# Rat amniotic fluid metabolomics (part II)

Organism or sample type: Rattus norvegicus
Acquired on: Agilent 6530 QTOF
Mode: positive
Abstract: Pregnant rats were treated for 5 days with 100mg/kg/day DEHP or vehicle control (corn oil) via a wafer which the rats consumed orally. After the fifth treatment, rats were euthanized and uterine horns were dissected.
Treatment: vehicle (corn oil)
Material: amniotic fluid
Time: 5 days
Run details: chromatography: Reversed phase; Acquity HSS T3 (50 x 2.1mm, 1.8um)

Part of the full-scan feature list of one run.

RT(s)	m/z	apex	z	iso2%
1306	400.380	4.6e4	1	4
1306	380.257	9.9e3	1	-
1308	337.242	1.1e4	-	-
1309	297.211	1.2e4	-	-
1310	266.640	2.8e4	-	-
1310	494.324	2.6e4	1	-
1310	516.305	1.2e4	1	-
1311	319.225	9.7e3	1	-
1312	323.255	9.1e3	-	-
1313	609.340	6.4e4	1	10
1315	283.229	1.4e4	1	-
1316	487.325	9.4e3	1	8
1317	279.647	1.8e4	2	-
1317	341.266	1.6e4	1	-
1317	520.340	1.6e4	1	7
1317	455.314	1.0e4	1	-
1318	291.647	3.2e4	2	-
1318	544.340	3.0e4	1	7
1318	566.322	1.4e4	1	-
1319	343.191	1.4e4	1	-
1319	385.293	1.6e5	1	3
1320	526.293	1.3e4	-	-
1320	502.293	1.2e4	1	23
1320	363.310	1.1e4	1	-
1320	270.624	1.0e4	2	-
1320	282.623	1.1e4	-	-
1321	429.320	5.1e5	1	4
1321	407.337	2.3e4	1	-
1321	491.290	2.3e4	1	9
1321	239.150	9.7e3	1	-
1322	223.146	2.9e4	2	-
1322	424.363	1.5e4	1	-
1322	321.241	7.3e4	1	21
1322	281.247	1.5e4	1	-
1322	337.237	1.0e4	-	-
1322	189.620	9.4e3	2	-
1323	245.159	4.3e4	2	-
1323	473.346	4.5e5	1	4
1323	535.316	3.1e4	1	9
1323	451.363	2.7e4	1	-
1323	468.390	2.7e4	1	7
1323	307.232	1.3e4	-	-
1324	517.372	2.3e5	1	6
1324	267.173	2.6e4	2	-
1324	512.416	2.0e4	1	6
1324	579.342	1.9e4	1	-
1324	495.389	1.4e4	1	-
1324	459.330	9.0e3	1	-
1325	520.341	1.1e5	1	5
1325	279.648	8.1e4	2	-
1325	566.323	2.4e5	1	-
1325	544.341	2.3e5	1	6
1325	291.648	1.6e5	2	-
1325	542.321	1.1e5	1	-
1325	568.337	4.7e4	1	7
1325	590.322	3.7e4	1	9
1325	303.647	2.7e4	2	-
1325	563.310	1.8e4	2	-
1325	104.107	1.5e4	-	-
1325	551.313	1.5e4	2	-
1325	300.634	1.4e4	2	-
1325	628.292	1.0e4	-	-
1326	561.398	9.2e4	1	9
1326	289.184	1.3e4	2	-
1326	526.294	5.3e4	1	7
1326	502.294	4.8e4	-	-
1326	282.624	3.0e4	2	-
1326	605.423	2.9e4	1	8
1326	270.625	2.6e4	2	-
1326	548.278	1.2e4	1	-
1326	524.278	1.1e4	1	-
1327	309.238	2.2e4	-	-
1327	323.255	5.1e4	1	-
1327	496.341	5.0e4	1	-
1327	283.263	1.4e4	1	-
1327	519.330	1.3e4	-	-
1328	267.649	4.6e4	2	-
1328	325.236	1.0e4	-	-
1329	463.301	9.6e3	1	-
1329	297.242	1.4e4	1	-
1329	339.223	1.4e4	1	-
1330	507.329	1.1e4	1	11
1331	551.356	1.1e4	1	8
1331	385.158	1.5e4	1	-
1332	595.381	1.1e4	1	-
1333	639.408	8.9e3	1	14
1333	683.433	8.7e3	1	-
1335	518.323	4.6e5	1	5
1335	496.341	4.0e5	1	5
1335	267.648	2.9e5	2	-
1335	515.313	5.0e4	2	-
1335	580.293	2.1e4	1	-
1335	104.107	2.0e4	-	-
1335	276.634	1.9e4	2	-
1335	297.149	1.5e4	2	-
1335	309.624	1.5e4	2	-
1335	586.310	1.1e4	1	-
1335	576.281	9.2e3	1	50
1336	454.294	1.7e4	1	-
1336	246.624	1.3e4	2	-
1336	297.241	4.6e4	1	-
1336	544.337	1.7e4	1	-
1336	522.356	1.6e4	-	-
1336	280.657	1.2e4	-	-
1338	351.252	1.7e4	1	18
1338	337.264	1.1e4	-	-
1338	341.267	4.8e4	1	-
1339	376.319	3.1e4	1	-
1339	483.380	1.3e4	1	-
1340	385.293	5.4e4	1	-
1340	309.239	2.1e4	1	-
1341	429.319	5.1e4	1	-
1341	352.318	8.8e3	-	-
1341	374.303	6.7e4	1	-
1341	473.345	3.8e4	1	-
1342	517.371	2.9e4	-	-
1343	522.356	1.1e5	1	5
1343	280.656	1.0e5	2	-
1343	544.338	9.6e4	1	11
1343	561.397	2.3e4	1	8
1343	333.241	1.4e4	-	-
1343	289.642	1.3e4	2	-
1343	259.632	1.3e4	2	-
1343	605.424	1.7e4	1	-
1343	480.309	1.7e4	-	-
1344	649.449	1.3e4	-	-
1344	693.476	9.3e3	1	-
1345	302.246	2.7e4	-	-
1345	280.263	1.1e4	-	-
1345	352.219	1.1e4	-	-
1346	176.612	9.8e3	2	-
1346	308.191	1.2e5	-	-
1346	367.191	8.2e4	1	42
1346	267.164	7.9e4	1	-
1346	309.200	2.4e4	-	-
1346	495.373	2.0e4	-	-
1346	154.599	2.0e4	-	-
1346	326.167	1.8e4	-	-
1346	313.171	1.7e4	1	-
1346	469.312	9.3e3	1	-
1347	401.267	5.4e4	1	-
1347	438.298	8.6e3	-	-
1348	377.267	6.7e4	1	8
1349	256.264	2.5e4	1	-
1349	278.245	2.1e4	-	-
1350	351.252	4.7e4	1	17
1350	317.181	8.6e3	-	-
1351	378.334	2.1e4	-	-
1351	354.409	1.1e4	-	-
1351	311.256	3.4e4	1	-
1352	305.246	3.3e4	1	-
1352	337.270	3.0e4	-	-
1353	355.283	5.1e4	1	-
1353	399.309	5.8e4	1	-
1353	610.577	2.0e4	1	11
1353	281.664	9.2e3	2	-
1354	335.258	3.9e4	1	-
1354	293.181	2.2e4	1	-
1354	443.335	5.0e4	1	-
1354	487.361	4.3e4	1	7
1354	481.365	1.1e4	1	-
1355	531.387	3.6e4	1	-
1355	575.414	2.8e4	1	-
1355	636.593	2.1e4	1	-
1355	619.440	2.3e4	1	-
1355	663.465	1.9e4	1	-
1355	707.492	1.3e4	1	16
1356	304.262	1.8e5	1	3
1356	282.279	1.0e5	1	3
1356	353.266	8.9e4	1	-
1356	160.617	1.7e4	2	-
1356	366.236	1.2e4	-	-
1356	181.130	1.1e4	2	-
1356	269.227	2.2e4	-	-
1356	185.117	1.6e4	2	-
1356	286.229	1.4e4	-	-
1356	662.608	1.3e4	1	19
1357	376.319	3.5e4	1	-
1359	281.663	6.9e4	2	-
1359	638.608	2.4e4	1	12
1359	322.207	1.6e4	-	-
1359	381.209	1.3e4	-	-
1359	482.325	1.3e4	-	-
1359	281.179	1.2e4	-	-
1359	260.639	1.1e4	-	-
1359	546.354	7.7e4	1	6
1359	524.371	7.2e4	1	6
1360	445.782	2.0e4	2	-
1360	483.373	9.2e3	1	-
1360	367.195	1.2e5	1	5
1360	329.247	8.8e4	1	4
1360	385.168	4.1e4	1	43
1360	184.101	2.4e4	2	-
1360	373.212	2.2e4	1	-
1360	695.435	1.5e4	1	-
1360	664.623	1.3e4	1	-
1360	550.628	8.6e3	1	-
1361	379.282	1.4e5	1	-
1361	351.250	5.4e4	-	-
1361	343.195	4.2e4	1	-
1361	385.274	3.4e4	1	-
1361	361.169	1.9e4	-	-
1361	172.101	1.4e4	2	-
1361	198.126	1.0e4	2	-
1362	309.236	9.0e3	-	-
1362	319.196	5.3e4	1	-
1362	455.314	2.9e4	1	-
1362	433.331	1.1e4	-	-
1362	160.101	1.0e4	-	-
1364	325.272	3.1e4	-	-
1364	337.270	1.5e4	-	-
1364	666.641	9.1e3	1	-
1364	485.361	2.1e4	1	-
1364	481.366	1.8e4	-	-
1365	413.324	5.5e4	1	-
1365	369.298	4.6e4	1	-
1365	457.348	6.2e4	1	-
1365	501.377	4.6e4	1	-
1365	545.403	3.9e4	1	7
1365	589.429	3.1e4	1	10
1365	633.455	2.7e4	1	10
1365	677.482	2.0e4	1	13
1365	721.509	1.4e4	1	13
1365	765.533	8.8e3	1	15
1366	206.632	1.5e4	1	-
1366	408.309	1.9e5	1	-
1366	228.196	1.4e4	-	-
1366	431.383	1.3e4	-	-
1366	250.178	1.3e4	-	-
1366	424.284	1.1e4	-	-
1367	213.639	1.9e4	2	-
1368	363.252	2.8e4	-	-
1368	406.326	1.4e4	-	-
1368	405.300	9.7e3	-	-
1370	301.212	2.9e4	-	-
1370	355.205	8.7e3	-	-
1370	336.222	2.3e5	1	3
1370	295.195	2.2e5	1	2
1370	395.222	1.5e5	1	40
1370	551.435	7.0e4	1	8
1370	354.198	3.2e4	-	-
1370	168.615	3.0e4	2	-
1370	845.622	2.6e4	1	19
1370	341.201	2.1e4	-	-
1370	573.417	1.8e4	1	-
1370	379.219	1.5e4	1	-
1370	635.391	1.4e4	-	-
1370	189.128	1.0e4	-	-
1370	363.184	1.0e4	-	-
1370	399.218	1.0e4	1	-
1370	393.223	9.2e3	-	-
1370	522.383	8.8e3	-	-
1370	327.221	8.5e3	1	-
1371	408.310	3.0e5	1	4
1371	221.175	4.3e4	-	-
1371	250.178	3.7e4	1	-
1371	228.196	3.5e4	1	-
1371	266.173	2.1e4	1	-
1371	362.303	1.9e4	-	-
1371	793.626	1.8e4	1	15
1371	222.182	1.8e4	-	-
1371	284.295	1.7e4	1	-
1371	220.167	1.3e4	-	-
1371	356.191	1.2e4	-	-
1371	244.191	1.2e4	-	-
1371	369.210	1.1e4	-	-
1371	306.277	1.6e4	-	-
1371	369.214	9.2e3	-	-
1373	365.269	7.4e4	1	-
1374	779.549	8.7e3	1	-
1375	321.212	9.3e4	1	-
1375	380.212	5.3e4	1	42
1375	603.451	3.6e4	1	-
1375	362.238	2.7e4	-	-
1375	647.472	2.5e4	1	15
1375	339.286	1.9e4	1	-
1375	691.497	1.8e4	1	14
1375	339.187	1.4e4	1	-
1375	735.524	1.3e4	1	18
1375	327.229	1.0e4	1	-
1375	364.214	9.1e3	-	-
1375	332.293	1.3e5	1	-
1375	310.311	4.9e4	1	3
1375	471.367	4.6e4	1	-
1375	427.340	4.3e4	1	-
1375	515.393	4.0e4	1	9
1375	381.298	3.6e4	1	-
1375	559.418	3.4e4	1	-
1375	383.314	3.1e4	1	-
1376	563.268	1.7e4	1	11
1377	371.227	1.3e4	1	-
1377	350.241	1.0e4	-	-
1377	349.273	9.2e3	-	-
1380	309.211	1.4e4	-	-
1380	409.239	1.3e4	1	-
1381	358.309	2.5e4	1	-
1384	365.247	8.4e4	1	-
1385	191.109	5.2e4	2	-
1385	343.264	4.0e4	1	-
1385	391.286	1.1e4	1	-
1385	413.268	1.7e5	1	5
1385	436.343	1.1e4	1	-
1386	393.299	3.5e4	1	-
1387	319.264	9.9e4	1	3
1387	179.109	9.9e4	2	-
1387	341.246	2.0e4	1	-
1387	338.238	1.4e4	2	-
1389	167.109	2.2e4	2	-
1390	483.348	9.2e3	1	-
1391	323.227	1.4e5	1	3
1391	423.253	1.2e5	1	40
1391	364.253	1.2e5	1	5
1391	607.497	3.3e4	1	11
1391	329.244	3.0e4	1	-
1391	382.228	2.6e4	1	43
1391	182.630	2.3e4	2	-
1391	407.252	1.9e4	1	-
1391	929.718	1.4e4	1	22
1391	629.480	1.2e4	1	-
1391	369.233	1.0e4	1	-
1391	427.250	9.0e3	1	-
1392	877.726	1.7e4	1	23
1393	901.725	1.6e4	1	-
1394	583.256	2.3e4	1	-
1394	645.293	2.1e4	1	12
1394	613.267	1.2e4	1	-
1395	360.325	7.9e5	1	3
1395	338.343	2.7e5	1	3
1395	188.649	5.6e4	2	-
1395	422.296	3.2e4	-	-
1395	675.678	2.6e4	1	14
1395	209.162	2.2e4	2	-
1395	394.263	2.0e4	1	41
1395	383.400	1.4e4	1	-
1395	433.264	1.2e4	1	-
1395	697.659	9.6e3	1	20
1395	369.384	9.5e3	1	-
1395	357.315	9.4e3	2	-
1396	441.332	1.2e4	-	-
1400	175.623	3.6e4	2	-
1400	463.354	1.2e4	1	-
1401	576.384	9.0e3	2	-
1401	532.359	1.1e4	2	-
1401	554.370	9.9e3	2	-
1402	510.345	1.0e4	2	-
1404	441.300	1.3e4	1	-
1406	168.117	1.4e4	2	-
1406	188.632	1.2e4	2	-
1412	485.360	9.7e3	1	-
1414	127.956	9.1e3	-	-
1415	362.339	1.5e4	1	-
1416	142.991	1.2e4	-	-
1419	388.356	1.0e4	1	-
1419	740.566	1.2e4	1	14
1423	370.258	1.3e4	2	-
1424	469.342	1.1e4	-	-
1426	127.957	9.5e3	-	-
1427	853.724	2.4e4	1	-
1429	469.366	7.4e4	1	6
1430	189.638	1.8e4	2	-
1433	722.555	4.6e4	1	12
1435	127.965	9.2e3	-	-
1438	127.957	9.7e3	-	-
1442	725.559	2.1e5	1	11
1442	371.265	1.2e5	2	-
1442	703.576	8.7e4	1	11
1442	413.242	1.5e4	2	-
1442	722.547	1.1e4	2	-
1442	400.765	1.1e4	2	-
1442	793.545	1.0e4	1	-
1442	787.529	8.9e3	1	-
1444	724.569	9.1e3	-	-
1446	728.524	1.5e4	1	14
1447	372.747	1.7e4	2	-
1447	706.540	1.3e4	1	13
1447	127.956	8.9e3	-	-
1449	927.741	1.1e4	-	-
1450	851.711	5.4e4	-	-
1452	127.963	9.5e3	-	-
1454	385.755	1.9e4	2	-
1454	732.555	1.4e4	1	17
1454	754.537	2.2e4	1	13
1455	372.273	2.2e4	2	-
1455	727.573	1.8e4	1	-
1455	705.591	1.5e4	1	12
1456	127.963	9.4e3	-	-
1457	828.552	1.3e4	1	19
1457	806.567	9.8e3	1	20
1458	367.335	1.1e4	1	-
1458	852.714	3.1e4	-	-
1461	127.964	8.8e3	-	-
1461	804.554	5.4e4	1	-
1461	410.763	3.4e4	2	-
1461	782.571	3.1e4	1	15
1463	560.502	2.6e4	1	9
1463	750.586	1.5e4	1	14
1464	780.551	3.9e4	1	-
1464	398.762	2.8e4	2	-
1464	758.569	2.5e4	1	15
1468	127.956	9.3e3	-	-
